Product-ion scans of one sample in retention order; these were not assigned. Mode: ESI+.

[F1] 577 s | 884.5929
> 884.5997:999
> 875.9889:70
> 868.5616:82
> 867.5607:82
> 757.4518:100
> 637.3212:67
> 629.4011:79
> 600.7900:73
> 594.7549:76
> 511.3643:73
> 497.0070:88
> 388.0678:64
> 378.9655:82
> 353.2170:67
> 277.8765:100
> 277.2150:283
> 247.1996:76
> 233.1874:338
> 177.1050:64
> 164.1133:64
> 149.0168:88
> 121.0652:94

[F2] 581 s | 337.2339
> 337.2307:999
> 262.9952:93
> 261.0233:41
> 260.9474:89
> 226.1314:111
> 151.0081:63
> 132.9290:78
> 130.9976:78

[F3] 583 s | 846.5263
> 846.5233:999
> 843.5588:109
> 842.5691:151
> 838.8887:58
> 828.5174:58
> 825.5422:100
> 807.9999:117
> 753.7809:68
> 741.3604:66
> 715.9077:71
> 431.9787:61
> 391.1950:56
> 331.1818:56
> 287.1089:80
> 279.1535:53
> 277.2091:61
> 271.1185:53
> 243.1170:122
> 233.1906:78
> 186.1937:56
> 126.0921:85
> 90.0627:56

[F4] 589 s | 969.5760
> 969.5786:999
> 966.5596:47
> 901.5546:38
> 807.5533:48
> 750.4804:37
> 714.3385:40
> 713.3892:61
> 713.3317:66
> 709.4445:36
> 697.4218:38
> 659.3710:46
> 606.5056:41
> 509.4104:62
> 508.4057:77
> 507.4043:40
> 493.3792:39
> 405.1403:46
> 333.2071:45
> 315.3035:36
> 255.1555:37
> 174.1226:36
> 173.1337:37

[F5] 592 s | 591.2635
> 591.2642:999
> 588.3571:89
> 575.3281:53
> 575.2773:56
> 560.2531:63
> 557.3676:58
> 531.2603:61
> 487.2512:188
> 485.5363:51
> 473.2333:114
> 459.2491:81
> 459.2187:61
> 453.2238:54
> 449.2491:51
> 446.2495:63
> 445.2469:75
> 444.2333:53
> 420.1367:61
> 414.9893:53
> 277.2184:65
> 163.0615:63
> 133.0862:49

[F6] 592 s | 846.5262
> 846.5259:999
> 843.5815:142
> 842.5671:222
> 829.5093:73
> 827.3821:67
> 808.0063:209
> 693.4625:71
> 667.4522:56
> 653.2712:67
> 604.4718:69
> 603.5329:54
> 593.3345:56
> 553.2598:71
> 507.2872:97
> 505.3818:84
> 485.5042:60
> 415.9708:78
> 373.1125:62
> 372.1202:56
> 335.2600:84
> 313.2769:60
> 185.1021:58

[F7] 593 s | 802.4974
> 802.5017:999
> 800.9346:30
> 798.5583:136
> 797.5527:30
> 781.5236:45
> 729.4036:44
> 713.4368:30
> 671.4490:36
> 669.3997:34
> 662.0074:35
> 523.2699:36
> 457.3106:30
> 446.2893:31
> 375.2138:40
> 313.2745:34
> 283.1720:34
> 278.2203:41
> 276.1098:35
> 243.1198:45
> 233.1566:32
> 207.1503:30
> 171.0620:39

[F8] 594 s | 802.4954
> 802.5039:999
> 799.5670:41
> 798.5472:76
> 729.4397:43
> 567.2990:75
> 551.3128:83
> 524.7384:38
> 479.2406:44
> 331.1762:45
> 307.1570:38
> 287.1404:42
> 279.2175:31
> 260.1226:44
> 259.1187:48
> 243.1205:46
> 234.1812:42
> 217.0984:37
> 200.9930:38
> 168.1072:36
> 166.0965:36
> 119.0816:30
> 81.0641:31

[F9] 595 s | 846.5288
> 846.5287:999
> 843.5697:74
> 842.5818:253
> 808.0085:45
> 801.3732:49
> 772.4741:50
> 717.4067:49
> 713.4346:47
> 642.5516:70
> 615.2523:59
> 595.3392:45
> 523.2847:44
> 519.2538:45
> 479.2573:55
> 471.1858:47
> 307.2422:52
> 233.1890:44
> 218.9757:44
> 199.0899:44
> 199.0466:54
> 143.0958:62
> 105.0694:52

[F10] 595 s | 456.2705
> 456.2699:999
> 454.2673:59
> 453.7456:63
> 452.2297:42
> 389.7175:94
> 359.2047:75
> 354.6741:87
> 348.2184:82
> 324.8887:59
> 277.2110:42
> 276.1587:72
> 241.1311:47
> 233.1832:49
> 232.1238:112
> 216.0868:70
> 208.2181:59
> 197.1055:77
> 177.1058:59
> 166.0913:126
> 165.0932:49
> 133.0839:140
> 89.0599:84

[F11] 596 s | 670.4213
> 670.4203:999
> 668.4942:25
> 667.4368:28
> 667.3262:19
> 632.2489:20
> 597.3151:36
> 561.2062:31
> 539.2448:38
> 419.3373:19
> 419.2601:19
> 419.1884:20
> 393.2823:21
> 331.1696:39
> 277.2130:21
> 262.0919:41
> 232.0898:34
> 227.1252:31
> 214.1144:23
> 202.0789:26
> 199.0960:53
> 183.1016:32
> 154.1691:23

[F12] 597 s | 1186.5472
> 1168.4421:30
> 882.8231:33
> 827.0378:39
> 753.0986:30
> 595.2762:140
> 594.2777:320
> 593.2747:999
> 566.2825:50
> 535.2524:34
> 533.2548:34
> 307.1566:38
> 242.8796:34

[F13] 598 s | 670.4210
> 670.4257:999
> 667.4689:61
> 666.4717:52
> 637.2443:27
> 612.2426:17
> 562.2318:17
> 561.2245:20
> 557.2814:18
> 545.3774:23
> 491.0910:21
> 459.2218:20
> 419.2236:23
> 375.2087:22
> 313.2760:17
> 233.1956:25
> 215.0908:17
> 200.0866:21
> 199.0599:18
> 172.0678:22
> 171.0683:19
> 156.0740:20
> 155.0659:36

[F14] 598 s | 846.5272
> 846.5256:999
> 843.4349:48
> 842.5820:226
> 842.5162:58
> 829.4971:54
> 827.4440:50
> 808.0161:265
> 779.4474:48
> 717.4213:77
> 717.2791:50
> 669.7278:52
> 669.1347:64
> 596.3505:66
> 595.3272:48
> 411.2082:56
> 345.1981:58
> 289.1971:75
> 259.1357:60
> 229.1043:50
> 217.1740:56
> 133.0821:70
> 93.0737:50

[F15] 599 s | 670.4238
> 670.4195:999
> 667.4646:47
> 667.4194:16
> 666.4756:29
> 657.0891:22
> 651.4548:24
> 597.3207:25
> 558.0068:17
> 545.3875:17
> 391.1903:30
> 331.1733:16
> 303.1396:37
> 287.1468:19
> 271.1544:26
> 259.2051:15
> 243.1436:17
> 243.1168:37
> 223.0606:15
> 215.0900:34
> 171.0505:28
> 141.0480:24
> 127.0070:17

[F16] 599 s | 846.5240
> 846.5304:999
> 842.5817:257
> 808.0102:101
> 781.6854:52
> 774.4348:62
> 773.4209:48
> 759.4318:65
> 676.6985:47
> 670.7426:50
> 520.1669:47
> 471.9542:39
> 403.2316:41
> 339.2889:50
> 331.1666:62
> 313.2882:56
> 288.1560:39
> 277.2368:65
> 273.1025:41
> 205.0412:47
> 189.0696:39
> 134.0913:41
> 122.0674:54

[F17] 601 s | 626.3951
> 626.3942:999
> 624.4619:23
> 624.3893:22
> 624.2922:254
> 623.4498:94
> 623.2862:380
> 622.4451:26
> 606.2876:30
> 605.2687:50
> 559.2335:27
> 552.2646:22
> 550.2599:41
> 531.2371:41
> 515.2435:22
> 477.2496:32
> 463.2190:21
> 461.1976:34
> 419.2203:31
> 391.1872:22
> 287.1493:30
> 171.0617:37
> 133.1006:20

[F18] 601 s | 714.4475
> 714.4470:999
> 711.4988:20
> 710.5132:27
> 657.3847:17
> 648.4236:16
> 593.2779:29
> 511.1834:20
> 479.2436:40
> 367.1792:16
> 332.1512:19
> 287.1485:16
> 277.2118:24
> 274.1559:20
> 262.1007:25
> 255.1440:19
> 235.9591:18
> 233.1947:18
> 209.0072:16
> 158.1046:27
> 155.0659:34
> 123.0083:20
> 121.0631:22

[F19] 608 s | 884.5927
> 884.5929:999
> 882.7652:70
> 681.9873:65
> 587.5493:65
> 452.9774:91
> 448.2727:73
> 411.3351:62
> 277.2162:179
> 271.1682:62
> 262.2234:65
> 259.2030:117
> 234.1901:91
> 233.1919:192
> 177.1643:62
> 177.1115:104
> 165.0927:86
> 159.1149:73
> 133.0855:283
> 121.0620:73
> 119.0872:148
> 115.0804:67
> 89.0589:189

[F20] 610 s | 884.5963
> 884.5971:999
> 869.5676:71
> 868.6224:48
> 868.5742:103
> 868.4336:50
> 867.5758:98
> 850.4656:52
> 684.4121:52
> 313.0764:54
> 309.2031:52
> 253.1300:54
> 240.1461:46
> 233.1837:111
> 212.1347:46
> 192.1090:50
> 174.9914:52
> 174.0772:54
> 158.0342:54
> 150.0709:48
> 133.0816:92
> 114.1395:48
> 89.0596:105

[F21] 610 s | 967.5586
> 967.5589:999
> 922.4413:65
> 802.5150:77
> 711.3190:63
> 659.3442:86
> 643.5239:79
> 632.5172:59
> 604.4578:171
> 523.4026:58
> 508.4027:72
> 507.4023:115
> 473.0866:52
> 405.1351:59
> 366.2309:49
> 365.2239:59
> 351.2450:90
> 331.1808:54
> 313.2747:207
> 292.1942:63
> 291.1925:86
> 227.1777:74
> 179.1402:58

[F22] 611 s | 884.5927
> 884.5971:999
> 881.3434:60
> 867.5718:132
> 805.5316:60
> 757.4390:55
> 714.2712:53
> 585.2639:65
> 551.3040:58
> 547.4208:86
> 515.9139:62
> 287.1239:67
> 277.2129:155
> 276.2326:74
> 247.0891:51
> 239.1581:62
> 233.1838:368
> 177.1261:118
> 175.1176:76
> 150.0975:51
> 140.0666:55
> 133.0833:213
> 89.0594:136

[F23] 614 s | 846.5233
> 846.5266:999
> 843.5710:64
> 843.4797:50
> 842.5590:118
> 808.0491:62
> 789.0350:50
> 787.4000:64
> 714.4819:72
> 626.4656:56
> 612.3392:48
> 611.3060:52
> 521.4197:52
> 486.3293:47
> 443.7716:54
> 334.1169:54
> 278.2090:58
> 259.1113:68
> 257.1347:47
> 233.1968:93
> 163.1101:52
> 127.0388:56
> 119.0855:54

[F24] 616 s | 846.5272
> 846.5397:999
> 843.5812:149
> 842.5767:312
> 807.9943:88
> 801.5029:68
> 654.4438:71
> 652.2764:85
> 647.4450:78
> 640.3187:63
> 626.4641:66
> 625.4089:61
> 607.2866:76
> 595.3499:61
> 521.4245:85
> 507.2941:78
> 501.1320:68
> 413.3199:63
> 391.2150:63
> 348.0190:61
> 262.0941:71
> 227.1264:68
> 133.0835:112

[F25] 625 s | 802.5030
> 802.4984:999
> 800.5297:35
> 799.5598:72
> 799.5090:31
> 799.4175:32
> 798.5513:116
> 798.4670:58
> 781.5663:33
> 775.5287:34
> 729.3984:46
> 729.2650:40
> 595.3217:52
> 479.2403:31
> 463.2533:81
> 391.1961:54
> 375.2165:39
> 287.1594:58
> 271.1544:35
> 258.9223:38
> 216.0901:46
> 117.0625:38
> 89.0624:33

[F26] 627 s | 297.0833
> 297.0826:110
> 285.8067:72
> 284.0307:292
> 283.0298:977
> 282.0552:188
> 281.0456:149
> 269.9961:144
> 268.9951:254
> 268.0129:110
> 266.9995:662
> 266.0211:166
> 264.9969:88
> 229.0112:121
> 227.0327:105
> 226.0462:221
> 225.0426:999
> 211.2413:177
> 211.0023:155
> 209.0076:110
> 178.9618:121
> 174.9878:88
> 166.0736:166

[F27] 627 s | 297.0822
> 286.0056:290
> 285.0258:779
> 284.0273:523
> 283.1727:302
> 283.0545:511
> 283.0248:999
> 282.9740:267
> 282.0496:732
> 281.0410:279
> 268.9922:383
> 267.9972:279
> 266.9956:685
> 229.0018:395
> 227.0458:546
> 226.0419:244
> 225.0423:859
> 223.0291:372
> 211.0967:244
> 180.9838:372
> 149.0434:197
> 133.0884:418
> 114.0687:209

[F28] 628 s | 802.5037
> 802.4973:999
> 800.4700:59
> 799.5670:80
> 799.5077:40
> 798.9370:50
> 798.5533:250
> 743.4314:48
> 690.3886:47
> 657.2759:44
> 507.2819:40
> 493.2490:40
> 463.2491:51
> 391.1905:40
> 271.1451:42
> 260.1300:43
> 246.1084:46
> 234.2004:43
> 223.8948:40
> 188.1155:39
> 166.0833:43
> 149.0928:56
> 134.0913:39

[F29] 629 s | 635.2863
> 635.2900:999
> 607.3007:95
> 604.2566:39
> 576.2618:128
> 575.2637:334
> 547.2632:79
> 519.2401:50
> 475.2130:50
> 474.2290:62
> 474.1979:76
> 473.1989:59
> 459.2175:45
> 449.2316:38
> 448.2225:86
> 447.2055:89
> 446.2181:69
> 445.2356:61
> 445.1993:121
> 433.2009:47
> 432.2201:38
> 431.1809:53
> 418.2195:43

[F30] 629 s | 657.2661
> 657.2661:999
> 654.4385:82
> 654.4022:54
> 587.3414:63
> 573.2733:79
> 533.4156:57
> 522.1481:60
> 495.4236:54
> 493.2330:60
> 456.8758:51
> 421.2689:70
> 356.3431:60
> 341.0388:70
> 317.2440:60
> 301.2133:60
> 289.0996:105
> 259.2059:67
> 243.1197:98
> 235.1176:79
> 187.0585:86
> 178.1076:67
> 131.0782:48

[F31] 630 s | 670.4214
> 670.4188:999
> 667.4714:77
> 611.3387:46
> 507.0436:31
> 454.7434:26
> 435.2251:31
> 419.2255:23
> 375.1957:25
> 331.1768:68
> 315.1773:31
> 273.1190:21
> 261.0894:34
> 257.1344:38
> 243.1160:27
> 217.0632:21
> 215.0853:34
> 211.1223:28
> 199.0961:34
> 171.0597:47
> 155.0840:23
> 127.0372:26
> 118.0728:21

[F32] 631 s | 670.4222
> 670.4231:999
> 667.4637:69
> 649.4438:26
> 620.4290:17
> 538.2155:17
> 436.2396:15
> 347.1668:26
> 331.1653:20
> 315.1759:16
> 234.1895:33
> 199.0932:34
> 171.0668:19
> 133.0841:15

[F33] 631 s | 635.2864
> 635.2825:999
> 608.2939:128
> 607.2963:100
> 576.3485:87
> 575.2697:300
> 565.8073:74
> 547.2721:103
> 547.2324:69
> 545.0469:74
> 501.2723:77
> 476.2187:74
> 461.1967:77
> 459.2075:72
> 448.2258:74
> 447.2248:193
> 446.2047:144
> 432.2022:77
> 431.1763:72
> 428.2110:74
> 404.1985:90
> 268.9250:92
> 140.9605:103

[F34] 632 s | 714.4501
> 714.4498:999
> 712.4851:17
> 711.4858:30
> 710.4883:46
> 695.4927:20
> 694.5251:18
> 649.8074:21
> 641.3423:37
> 601.3106:22
> 479.2451:31
> 463.2415:25
> 435.2190:37
> 391.2158:17
> 375.2023:22
> 287.1371:24
> 279.2152:21
> 271.1453:24
> 243.1184:23
> 215.0912:20
> 200.0934:28
> 199.0867:27
> 167.0915:17

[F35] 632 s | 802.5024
> 802.5001:999
> 800.4818:32
> 798.5453:38
> 729.4096:51
> 669.4222:31
> 567.2943:34
> 507.2849:31
> 419.2802:32
> 419.2184:37
> 391.1875:32
> 376.2010:29
> 375.2060:80
> 348.2082:28
> 331.1584:35
> 309.0504:30
> 233.1940:30
> 228.1281:31
> 215.0840:39
> 171.0628:34
> 148.0837:29
> 127.0353:37
> 85.0420:30

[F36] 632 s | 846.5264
> 846.5235:999
> 843.5668:49
> 843.2012:74
> 842.6335:74
> 842.5838:228
> 835.2675:51
> 807.9910:89
> 773.4479:49
> 714.4571:51
> 568.3007:44
> 523.3989:47
> 323.7068:49
> 314.2881:57
> 313.2692:89
> 301.1562:55
> 295.0904:49
> 272.1547:44
> 243.1197:51
> 233.2056:49
> 231.1803:59
> 185.1843:47
> 109.0654:46

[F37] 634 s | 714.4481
> 714.4476:999
> 712.5074:30
> 711.4954:57
> 710.5913:29
> 710.4914:50
> 642.3652:34
> 641.3433:48
> 485.7750:31
> 479.2359:43
> 463.2392:36
> 457.2100:26
> 435.2195:35
> 419.2401:42
> 331.1693:42
> 303.1346:60
> 287.1454:30
> 281.1686:27
> 278.2212:29
> 243.1203:32
> 234.1879:29
> 188.0660:48
> 171.0631:57

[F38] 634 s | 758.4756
> 758.4742:999
> 756.9608:25
> 756.4560:42
> 755.5148:34
> 754.5219:43
> 685.3854:23
> 658.2474:22
> 645.3463:21
> 604.6940:21
> 551.2941:24
> 479.2457:25
> 464.1166:21
> 463.2456:25
> 392.1970:21
> 353.2078:24
> 347.1540:26
> 331.1782:36
> 277.1995:21
> 243.1086:38
> 183.0981:27
> 155.0647:28
> 121.0630:28

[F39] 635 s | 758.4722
> 758.4741:999
> 756.5334:24
> 755.5330:67
> 754.5289:33
> 737.4707:20
> 736.7126:21
> 685.3879:42
> 658.2661:28
> 507.2839:26
> 436.2222:19
> 332.1832:27
> 320.1692:18
> 287.1344:21
> 259.1192:20
> 257.1457:24
> 246.1238:24
> 234.1981:26
> 214.1134:21
> 183.0953:25
> 173.0735:27
> 171.0536:22
> 133.0842:24

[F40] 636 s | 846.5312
> 846.5287:999
> 843.5823:55
> 843.5297:53
> 842.5721:119
> 825.5568:35
> 808.9876:52
> 807.9927:72
> 740.3662:43
> 713.4402:60
> 595.3295:67
> 552.3074:49
> 388.2264:37
> 376.2068:39
> 331.1685:37
> 265.2325:35
> 228.1311:40
> 203.1413:39
> 174.1009:33
> 155.0583:39
> 148.0824:32
> 135.1160:48
> 97.1009:36

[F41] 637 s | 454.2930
> 452.2998:359
> 451.2953:999
> 445.7822:245
> 436.1514:175
> 419.2353:166
> 407.2065:193
> 393.8389:166
> 389.7114:175
> 389.2127:430
> 387.7192:298
> 331.2128:272
> 304.9268:245
> 304.1799:394
> 298.1681:193
> 284.1755:280
> 280.8897:210
> 278.2150:184
> 277.2108:219
> 271.1538:193
> 188.1025:289
> 177.1109:254
> 81.0337:184

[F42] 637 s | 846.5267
> 846.5311:999
> 843.5713:265
> 842.5793:153
> 808.0005:107
> 773.4294:114
> 713.4380:75
> 697.3909:57
> 613.4781:64
> 602.4824:87
> 551.2271:59
> 523.2791:59
> 521.4205:62
> 479.2561:78
> 429.9395:75
> 343.2092:57
> 331.2165:73
> 283.1739:59
> 277.2113:91
> 220.1214:57
> 197.0252:80
> 171.0615:75
> 155.0713:82

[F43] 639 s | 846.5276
> 846.5283:999
> 843.5772:61
> 843.5013:53
> 842.5765:274
> 807.9984:51
> 774.4495:45
> 773.4333:48
> 709.9232:37
> 551.3136:40
> 512.4154:53
> 421.2401:54
> 362.2310:54
> 313.2686:86
> 276.1007:44
> 266.1620:36
> 260.2105:36
> 259.2048:48
> 209.1190:51
> 208.1320:36
> 183.1183:42
> 172.1198:56
> 87.0370:58

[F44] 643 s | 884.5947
> 884.5917:999
> 868.5605:61
> 867.5793:57
> 495.8677:61
> 479.2808:61
> 458.1791:61
> 355.3255:57
> 353.2153:51
> 351.1514:51
> 277.2186:136
> 275.2009:61
> 235.0374:59
> 233.1843:108
> 216.0986:65
> 205.0016:61
> 150.0996:67
> 135.1120:59
> 133.0834:136
> 132.0725:49
> 121.0767:51
> 90.0494:55
> 89.0567:112

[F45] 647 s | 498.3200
> 498.3258:111
> 496.3153:432
> 495.3196:999
> 495.2512:287
> 489.7985:190
> 486.8574:124
> 479.4290:86
> 441.3330:90
> 433.7524:93
> 431.2696:90
> 398.2059:83
> 292.9746:90
> 277.2158:131
> 276.1572:142
> 257.8992:80
> 233.1868:200
> 221.1398:142
> 218.0709:80
> 193.1062:114
> 133.0867:187
> 89.0569:118
> 80.0549:80

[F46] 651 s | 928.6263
> 928.6228:999
> 923.3392:107
> 911.6115:272
> 831.4523:136
> 807.5768:107
> 757.4749:120
> 729.8810:111
> 434.1704:103
> 396.7923:120
> 357.2607:120
> 320.9047:120
> 313.2683:132
> 277.2182:244
> 262.0774:103
> 259.2068:219
> 233.1900:244
> 221.1386:149
> 190.0451:99
> 177.1288:116
> 175.0906:173
> 133.0840:103
> 121.0642:120

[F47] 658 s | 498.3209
> 496.3223:328
> 495.3175:999
> 495.2631:131
> 489.3140:147
> 487.8366:118
> 486.8246:128
> 481.2584:124
> 433.2311:108
> 431.2657:170
> 430.7672:131
> 337.1903:138
> 277.2161:154
> 243.1545:108
> 217.0982:111
> 177.1153:144
> 166.0783:160
> 165.0870:233
> 146.0934:102
> 144.0857:131
> 133.0858:256
> 124.0918:151
> 121.0613:124

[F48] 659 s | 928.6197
> 928.6196:793
> 914.0469:123
> 911.5897:162
> 629.4514:123
> 627.3424:158
> 607.4854:140
> 591.4923:114
> 589.4840:999
> 469.7981:110
> 386.2280:127
> 363.9583:175
> 359.0201:118
> 353.2142:118
> 351.2493:250
> 347.1634:166
> 341.1332:123
> 313.2691:267
> 277.2191:315
> 259.1194:131
> 233.1858:237
> 177.1144:171
> 121.0639:232

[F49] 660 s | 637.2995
> 637.3019:999
> 635.4069:140
> 634.4575:177
> 620.2998:150
> 619.2955:387
> 617.3929:188
> 614.2405:129
> 587.2583:177
> 560.2902:177
> 559.2507:172
> 508.2965:161
> 493.3361:134
> 487.2126:156
> 471.2115:124
> 448.2300:156
> 444.3517:145
> 435.2180:199
> 419.1793:129
> 407.2248:177
> 399.1746:129
> 344.0939:129
> 258.1075:129

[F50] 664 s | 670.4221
> 670.4213:999
> 667.4658:102
> 667.3816:21
> 666.4726:25
> 650.4452:33
> 627.4579:19
> 597.3191:48
> 557.2869:21
> 435.2218:24
> 419.2233:26
> 359.1971:21
> 347.1579:28
> 331.1637:26
> 317.2137:45
> 287.1431:44
> 283.2244:24
> 277.2085:29
> 243.1185:27
> 234.2004:29
> 233.1967:20
> 232.1363:18
> 187.0809:18

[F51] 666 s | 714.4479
> 714.4470:999
> 711.4954:47
> 710.4995:50
> 694.5274:32
> 533.4811:22
> 532.4750:51
> 507.2788:17
> 391.3556:18
> 375.1916:24
> 315.1755:28
> 287.1443:23
> 260.2348:43
> 246.1188:16
> 243.1188:26
> 233.1902:16
> 232.0868:16
> 218.0776:27
> 209.1480:18
> 175.0967:17
> 171.0639:30
> 155.0653:22
> 127.0378:21

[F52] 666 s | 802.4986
> 802.4985:999
> 800.5562:22
> 800.4014:25
> 799.5393:60
> 798.5457:113
> 729.4080:22
> 604.4569:50
> 603.4552:59
> 479.2480:34
> 435.2189:45
> 375.1776:41
> 366.2315:65
> 365.2397:85
> 313.2706:67
> 312.2167:25
> 291.1868:38
> 277.2166:21
> 239.2337:21
> 216.1026:30
> 184.0654:20
> 133.0887:25
> 121.0669:23

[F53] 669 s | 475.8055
> 473.7377:492
> 467.2967:666
> 465.3141:579
> 459.2767:521
> 452.3048:478
> 411.7280:507
> 411.2414:434
> 304.6870:449
> 277.2163:521
> 254.1400:463
> 233.1947:420
> 210.1038:492
> 190.1261:449
> 188.9542:854
> 177.1261:521
> 177.0800:739
> 165.0927:753
> 144.0796:463
> 133.0826:622
> 89.0593:999
> 88.0471:434
> 80.0539:854

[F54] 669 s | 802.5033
> 802.4987:999
> 800.6448:24
> 799.5380:44
> 798.5380:126
> 784.8317:28
> 730.4069:28
> 729.4059:69
> 603.4578:24
> 551.2964:35
> 479.2438:40
> 464.2360:27
> 463.2472:51
> 435.2191:72
> 367.4027:23
> 287.1433:62
> 271.1520:48
> 234.2006:47
> 233.1900:26
> 218.0763:25
> 199.0887:23
> 133.0832:40
> 127.0329:28

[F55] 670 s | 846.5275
> 846.5231:999
> 843.5720:71
> 843.4291:50
> 842.5761:181
> 713.4308:78
> 595.3237:61
> 579.0726:50
> 545.1836:39
> 495.2698:40
> 419.2206:40
> 399.8862:47
> 392.1971:47
> 368.2146:38
> 328.2010:39
> 322.2607:40
> 291.1907:55
> 255.1489:39
> 243.1174:78
> 171.0621:38
> 169.0813:43
> 133.0890:49
> 89.0603:85

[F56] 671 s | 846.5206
> 846.5281:999
> 843.5789:75
> 843.4768:32
> 843.3381:29
> 842.5859:83
> 842.5470:84
> 808.0099:54
> 773.4343:40
> 714.4469:36
> 595.3267:65
> 488.6948:31
> 394.7948:30
> 332.9787:35
> 303.1509:37
> 287.1443:43
> 234.1915:31
> 216.0895:46
> 192.1855:30
> 162.1164:35
> 134.0888:39
> 117.0935:35
> 89.0592:46

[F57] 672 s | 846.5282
> 846.5265:999
> 844.4780:49
> 843.5656:94
> 842.5699:161
> 829.5217:66
> 807.9980:100
> 773.4543:51
> 713.4550:66
> 654.3699:49
> 639.3521:76
> 567.2993:60
> 523.2872:51
> 435.2122:59
> 391.1886:57
> 375.2047:56
> 331.1725:68
> 278.2184:63
> 227.1286:54
> 199.0968:68
> 198.0209:59
> 183.9483:54
> 149.1219:54

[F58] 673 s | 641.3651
> 641.3561:999
> 639.3732:612
> 638.1281:123
> 621.4749:98
> 607.3629:77
> 597.3295:77
> 591.3798:89
> 581.3495:153
> 553.3063:115
> 524.8610:119
> 522.3022:89
> 499.9346:77
> 471.7487:89
> 461.3021:149
> 377.9582:119
> 283.1734:132
> 233.1914:136
> 201.1073:157
> 186.8866:72
> 175.0930:115
> 115.0780:72
> 90.0653:81

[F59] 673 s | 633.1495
> 633.1489:999
> 447.1165:147
> 373.1023:509
> 372.0912:190
> 371.1024:183
> 361.0221:85
> 358.0674:177
> 357.0707:179
> 356.0767:185
> 355.0671:186
> 300.0654:105
> 299.0521:271
> 287.0073:248
> 285.0027:166
> 268.9970:112
> 266.9940:96
> 226.0387:156
> 225.0603:136
> 225.0395:280
> 224.0651:302
> 223.0637:241
> 209.0098:107

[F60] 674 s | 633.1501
> 633.1462:999
> 447.1287:45
> 447.0737:45
> 431.0794:52
> 374.0986:103
> 373.0984:259
> 372.0980:128
> 371.0998:67
> 359.0655:59
> 359.0241:58
> 357.0656:106
> 356.0651:44
> 301.0585:62
> 299.0648:110
> 298.0803:44
> 297.0853:103
> 285.0104:51
> 227.0404:83
> 225.0619:106
> 224.0633:50
> 223.0644:109
> 150.1387:45

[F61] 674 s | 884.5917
> 884.5948:999
> 869.5724:103
> 867.5497:117
> 713.4456:105
> 713.3586:60
> 711.8084:53
> 507.2772:49
> 455.1533:57
> 398.2373:53
> 277.2423:55
> 277.2115:79
> 253.1956:73
> 234.1987:95
> 233.1873:132
> 233.1601:88
> 177.1097:92
> 167.1160:55
> 163.1133:71
> 147.0767:81
> 137.0437:49
> 133.0859:141
> 89.0600:126

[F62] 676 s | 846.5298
> 846.5284:999
> 843.5638:37
> 842.5672:135
> 807.9955:34
> 714.4418:34
> 645.5252:30
> 610.7406:32
> 603.4767:30
> 507.3015:36
> 479.2452:41
> 463.2362:29
> 391.1906:34
> 313.2725:28
> 278.2193:28
> 243.1179:31
> 233.1885:56
> 220.1277:30
> 207.1457:28
> 133.0826:54
> 117.0912:28
> 110.0307:28
> 90.0630:26

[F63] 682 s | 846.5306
> 846.5273:999
> 843.5876:68
> 842.5699:242
> 808.0052:109
> 758.4747:40
> 758.4482:37
> 757.4716:58
> 754.6567:37
> 714.4460:43
> 713.4315:43
> 595.2944:44
> 529.3768:39
> 523.2827:64
> 375.1879:58
> 305.9520:40
> 287.1416:50
> 261.2204:40
> 243.1222:50
> 178.1153:55
> 171.0620:37
> 121.0632:53
> 90.0617:62

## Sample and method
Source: Citrus sinensis
Acquired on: maXis 4G
Study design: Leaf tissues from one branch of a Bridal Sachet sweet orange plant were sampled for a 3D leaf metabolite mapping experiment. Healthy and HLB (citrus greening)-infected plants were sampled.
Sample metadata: material: leaf; extract: ethanol (100%)
Data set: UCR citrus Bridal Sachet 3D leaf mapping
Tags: citrus, orange, HLB, greening, leaf
